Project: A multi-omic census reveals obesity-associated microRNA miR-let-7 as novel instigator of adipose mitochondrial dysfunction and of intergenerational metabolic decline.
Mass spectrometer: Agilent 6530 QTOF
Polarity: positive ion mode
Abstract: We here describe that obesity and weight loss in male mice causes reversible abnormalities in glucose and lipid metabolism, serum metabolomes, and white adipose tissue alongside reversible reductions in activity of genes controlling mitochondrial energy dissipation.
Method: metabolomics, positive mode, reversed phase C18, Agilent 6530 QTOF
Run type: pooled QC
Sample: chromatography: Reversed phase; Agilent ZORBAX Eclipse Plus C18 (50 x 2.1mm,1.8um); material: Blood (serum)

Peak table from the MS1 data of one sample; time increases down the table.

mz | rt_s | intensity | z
986.7211 | 540 | 5.3e2 | -
970.7409 | 540 | 5.1e2 | -
124.0874 | 541 | 1.2e3 | -
427.2979 | 541 | 1.1e3 | -
144.0361 | 541 | 1.0e3 | -
215.1238 | 541 | 9.7e2 | -
367.2250 | 541 | 9.3e2 | -
927.7237 | 541 | 8.2e2 | -
399.3075 | 541 | 5.8e2 | -
159.0284 | 541 | 1.2e3 | -
104.9589 | 541 | 1.0e3 | -
284.3271 | 541 | 9.3e2 | -
243.1295 | 541 | 8.2e2 | -
964.7769 | 541 | 7.2e2 | -
584.4636 | 541 | 7.1e2 | -
408.3619 | 541 | 6.7e2 | -
582.8695 | 541 | 6.0e2 | -
955.7271 | 541 | 5.5e2 | -
610.9173 | 541 | 5.0e2 | -
159.0240 | 542 | 1.5e3 | -
702.8602 | 542 | 1.4e3 | -
331.2045 | 542 | 1.2e3 | -
332.3269 | 542 | 1.2e3 | -
326.8746 | 542 | 8.8e2 | -
985.7047 | 542 | 7.7e2 | -
139.1214 | 542 | 7.0e2 | -
556.4265 | 542 | 6.5e2 | -
460.2822 | 542 | 6.2e2 | -
383.2050 | 544 | 1.1e3 | -
998.7045 | 544 | 1.0e3 | -
171.0734 | 544 | 9.5e2 | -
118.1205 | 544 | 9.3e2 | -
108.0786 | 544 | 9.0e2 | -
985.7166 | 544 | 8.5e2 | -
105.0415 | 544 | 6.6e2 | -
480.4120 | 544 | 6.2e2 | -
445.2815 | 544 | 6.0e2 | -
450.3337 | 544 | 5.4e2 | -
471.2703 | 544 | 1.2e3 | -
332.3299 | 544 | 1.1e3 | -
610.1770 | 544 | 5.8e2 | -
503.3131 | 544 | 5.5e2 | -
956.7355 | 544 | 5.3e2 | -
132.1002 | 544 | 4.6e2 | -
971.7094 | 544 | 4.2e2 | -
425.3486 | 544 | 1.0e3 | -
363.1706 | 544 | 8.7e2 | -
457.1620 | 544 | 7.9e2 | -
357.1876 | 544 | 6.7e2 | -
256.1776 | 544 | 6.4e2 | -
354.3350 | 544 | 6.3e2 | -
444.2987 | 544 | 6.2e2 | -
664.4538 | 545 | 9.1e2 | -
200.2351 | 545 | 9.1e2 | -
131.1641 | 545 | 8.8e2 | -
435.1900 | 545 | 8.2e2 | -
942.7025 | 545 | 6.7e2 | -
288.1766 | 545 | 6.4e2 | -
468.4046 | 545 | 1.0e3 | -
309.1283 | 545 | 9.3e2 | -
213.1158 | 545 | 7.5e2 | -
718.8401 | 545 | 6.1e2 | -
62.9296 | 545 | 6.1e2 | -
343.1791 | 545 | 6.0e2 | -
758.2155 | 545 | 5.8e2 | -
570.4523 | 545 | 4.9e2 | -
229.2731 | 545 | 1.6e3 | -
274.2731 | 545 | 1.4e3 | -
173.0811 | 545 | 9.4e2 | -
216.9218 | 545 | 7.8e2 | -
150.1185 | 545 | 6.5e2 | -
251.1823 | 545 | 6.3e2 | -
326.8719 | 545 | 6.3e2 | -
971.7225 | 545 | 5.7e2 | -
470.3330 | 545 | 5.4e2 | -
556.8585 | 545 | 4.6e2 | -
200.2395 | 546 | 9.1e2 | -
352.8983 | 546 | 8.3e2 | -
270.3121 | 546 | 8.2e2 | -
104.0663 | 546 | 7.3e2 | -
614.4628 | 546 | 6.2e2 | -
353.1572 | 546 | 5.6e2 | -
113.0589 | 546 | 5.5e2 | -
902.4297 | 546 | 5.2e2 | -
309.2254 | 546 | 5.1e2 | -
104.0383 | 546 | 1.3e3 | -
136.0532 | 546 | 1.1e3 | -
685.4348 | 546 | 9.9e2 | -
590.4220 | 546 | 8.8e2 | -
1000.7032 | 546 | 8.3e2 | -
482.4010 | 546 | 7.4e2 | -
361.2144 | 546 | 5.2e2 | -
461.2446 | 546 | 5.0e2 | -
361.3427 | 546 | 4.8e2 | -
965.7838 | 546 | 4.4e2 | -
273.1671 | 546 | 1.9e3 | -
418.3010 | 546 | 1.5e3 | -
894.4872 | 546 | 1.3e3 | -
679.4745 | 546 | 8.5e2 | -
1042.7864 | 546 | 6.6e2 | -
